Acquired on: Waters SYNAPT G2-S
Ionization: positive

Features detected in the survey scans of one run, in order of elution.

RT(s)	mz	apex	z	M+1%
454	307.095	6.5e2	-	-
454	177.102	6.5e2	-	-
454	368.155	5.9e2	-	-
454	685.237	5.5e2	-	-
454	612.178	5.5e2	-	-
455	707.219	1.7e3	1	44
455	272.043	5.8e2	-	-
455	303.165	5.2e2	-	-
455	309.146	5.2e2	-	-
456	327.154	2.8e3	-	-
456	185.055	9.9e2	-	-
456	168.029	9.8e2	-	-
456	386.163	6.6e2	-	-
456	368.152	6.6e2	-	-
456	219.047	5.5e2	-	-
456	723.194	5.2e2	-	-
456	340.157	5.1e2	-	-
457	304.149	1.3e3	1	24
457	212.091	9.9e2	-	-
457	174.075	9.1e2	-	-
457	242.101	6.8e2	-	-
457	314.159	5.6e2	-	-
458	126.055	2.5e3	-	-
458	208.027	1.4e3	-	-
458	256.117	1.2e3	-	-
458	138.973	9.6e2	-	-
458	190.016	9.4e2	-	-
458	379.150	8.7e2	-	-
458	128.070	8.7e2	-	-
458	258.096	7.5e2	-	-
458	611.177	5.5e2	-	-
458	225.087	5.4e2	-	-
458	239.102	5.1e2	-	-
459	124.087	1.7e3	-	-
459	383.202	1.3e3	-	-
459	276.119	1.2e3	-	-
459	370.149	9.3e2	-	-
459	265.084	8.9e2	-	-
459	234.097	8.2e2	-	-
459	326.129	8.1e2	-	-
459	232.117	8.0e2	-	-
459	257.114	7.9e2	-	-
459	257.082	7.2e2	-	-
459	810.425	6.8e2	-	-
459	456.153	6.8e2	-	-
459	238.107	6.7e2	-	-
459	256.092	6.3e2	-	-
459	706.400	6.2e2	-	-
459	166.097	6.2e2	-	-
459	246.112	5.6e2	-	-
459	317.169	5.4e2	-	-
459	155.070	5.2e2	-	-
459	474.161	5.2e2	-	-
459	158.081	5.0e2	-	-
460	301.138	2.0e3	-	-
460	283.128	1.9e3	-	-
460	170.092	1.7e3	-	-
460	264.120	1.5e3	-	-
460	268.118	1.3e3	-	-
460	213.123	1.2e3	-	-
460	216.101	9.4e2	-	-
460	203.103	8.2e2	-	-
460	259.140	8.2e2	-	-
460	255.104	5.8e2	-	-
460	323.120	5.5e2	-	-
460	274.109	5.1e2	-	-
460	208.063	5.0e2	-	-
461	275.159	2.7e3	-	-
461	261.108	2.3e3	-	-
461	144.102	1.4e3	-	-
461	211.057	1.2e3	-	-
461	130.050	9.1e2	-	-
461	285.144	8.8e2	-	-
461	336.162	6.7e2	-	-
461	114.066	5.9e2	-	-
461	243.098	5.7e2	-	-
462	190.107	1.8e3	-	-
462	215.139	1.0e3	-	-
462	275.124	8.2e2	-	-
462	341.133	8.1e2	-	-
462	216.098	6.6e2	-	-
463	340.062	2.2e3	-	-
463	295.128	2.1e3	1	15
463	306.153	1.2e3	-	-
463	204.087	9.4e2	-	-
463	247.127	9.1e2	-	-
463	585.285	8.8e2	-	-
463	251.103	7.4e2	-	-
463	253.117	7.1e2	-	-
463	287.079	6.1e2	-	-
463	269.113	5.7e2	-	-
464	162.021	2.1e3	-	-
464	168.065	2.1e3	-	-
464	101.059	1.9e3	-	-
464	313.051	1.8e3	1	15
464	224.091	1.2e3	-	-
464	237.036	1.1e3	-	-
464	247.129	1.1e3	-	-
464	380.153	1.1e3	-	-
464	241.030	8.2e2	-	-
464	336.166	7.3e2	-	-
464	118.086	6.7e2	-	-
464	174.039	6.5e2	-	-
464	153.999	6.3e2	-	-
464	370.072	6.3e2	-	-
464	192.032	6.3e2	-	-
464	285.038	6.0e2	-	-
464	222.096	5.8e2	-	-
464	187.108	5.7e2	-	-
464	164.037	5.4e2	-	-
465	422.194	2.7e3	-	-
465	316.051	1.3e3	-	-
465	271.139	8.4e2	-	-
465	260.112	7.9e2	-	-
465	320.139	5.6e2	-	-
466	360.201	1.8e3	-	-
466	297.107	1.2e3	-	-
466	246.109	9.3e2	-	-
466	204.122	8.6e2	-	-
466	276.106	8.6e2	-	-
466	244.130	7.7e2	-	-
466	314.168	6.9e2	-	-
466	227.090	6.9e2	-	-
466	233.113	6.8e2	-	-
466	430.174	6.0e2	-	-
466	451.253	5.1e2	-	-
467	262.103	2.4e3	1	15
467	362.215	1.9e3	-	-
467	812.438	1.5e3	1	31
467	170.081	1.5e3	-	-
467	322.148	9.6e2	-	-
467	260.149	9.3e2	-	-
467	253.154	8.7e2	-	-
467	835.237	8.2e2	-	-
467	224.102	7.8e2	-	-
467	357.071	6.5e2	-	-
467	232.165	6.4e2	-	-
467	252.020	6.0e2	-	-
467	279.093	5.6e2	-	-
467	440.213	5.3e2	-	-
468	311.122	2.0e3	-	-
468	269.149	1.2e3	-	-
468	177.123	8.3e2	-	-
468	238.069	8.1e2	-	-
468	299.123	7.2e2	-	-
468	272.112	6.5e2	-	-
468	393.098	5.7e2	-	-
468	501.119	5.4e2	-	-
470	301.139	1.5e3	-	-
470	176.091	1.4e3	-	-
470	184.096	1.3e3	-	-
470	240.268	1.3e3	-	-
470	327.095	1.2e3	-	-
470	216.100	1.0e3	-	-
470	517.093	9.3e2	-	-
470	384.187	8.0e2	-	-
470	141.054	6.7e2	-	-
470	339.093	5.9e2	-	-
470	272.133	5.1e2	-	-
471	302.159	1.7e3	-	-
471	761.216	1.0e3	-	-
471	362.148	9.1e2	-	-
471	365.107	6.3e2	-	-
472	486.198	1.1e3	1	32
472	211.058	9.6e2	-	-
472	288.118	5.7e2	-	-
473	340.062	2.1e3	-	-
473	687.198	8.2e2	-	-
473	243.134	6.5e2	-	-
474	160.039	1.3e3	-	-
474	188.034	1.3e3	-	-
474	237.035	1.1e3	-	-
474	201.065	8.1e2	-	-
474	305.023	5.5e2	-	-
474	251.102	5.5e2	-	-
475	404.058	1.8e3	-	-
475	356.181	1.6e3	-	-
475	187.107	6.2e2	-	-
475	365.143	5.4e2	-	-
476	612.182	7.5e2	-	-
476	320.144	7.4e2	-	-
476	303.160	6.7e2	-	-
476	431.247	6.1e2	-	-
477	332.170	2.6e3	-	-
477	361.087	1.8e3	-	-
477	290.134	1.7e3	1	16
477	204.122	1.1e3	-	-
477	304.140	9.6e2	-	-
477	242.014	8.9e2	-	-
477	270.098	7.6e2	-	-
478	276.144	2.2e3	-	-
478	511.249	1.3e3	-	-
478	260.148	1.2e3	-	-
478	216.086	7.6e2	-	-
478	273.075	7.3e2	-	-
478	152.107	7.1e2	-	-
478	305.129	5.6e2	-	-
478	501.118	5.3e2	-	-
478	321.081	5.3e2	-	-
479	271.128	2.2e3	-	-
